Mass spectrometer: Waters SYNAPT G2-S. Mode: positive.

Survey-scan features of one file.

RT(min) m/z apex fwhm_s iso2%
9.33 513.403 9.8e2 35 -
9.33 986.525 8.3e2 4 -
9.33 827.540 7.6e2 13 -
9.35 889.673 1.1e3 38 -
9.35 782.515 9.1e2 21 -
9.35 1122.863 8.8e2 9 -
9.35 811.669 8.6e2 9 -
9.35 1036.767 8.4e2 12 -
9.35 761.519 7.8e2 9 -
9.35 868.639 7.7e2 4 -
9.35 617.438 7.3e2 10 -
9.35 402.410 7.1e2 7 -
9.36 1018.738 1.1e3 13 -
9.36 775.516 1.0e3 10 -
9.36 635.453 8.3e2 18 -
9.36 803.565 7.9e2 7 -
9.36 1123.880 5.8e2 11 -
9.38 695.443 9.7e2 9 -
9.38 959.712 9.1e2 8 -
9.38 1060.737 8.6e2 8 -
9.38 553.288 7.5e2 6 -
9.38 716.524 7.5e2 18 -
9.38 441.357 7.4e2 11 -
9.38 1086.729 5.4e2 8 -
9.40 759.549 1.1e3 7 -
9.40 846.604 1.0e3 9 -
9.40 1031.695 8.5e2 17 -
9.40 669.238 7.8e2 13 -
9.40 723.472 7.5e2 8 -
9.40 834.564 7.4e2 8 -
9.42 877.563 1.2e3 12 -
9.42 927.615 1.1e3 10 -
9.42 818.088 9.3e2 6 -
9.42 714.543 9.0e2 6 -
9.42 709.520 7.7e2 13 -
9.42 882.657 6.7e2 5 -
9.42 920.607 6.1e2 9 -
9.43 1030.776 1.1e3 25 -
9.43 832.621 1.1e3 27 -
9.43 1019.764 9.1e2 11 -
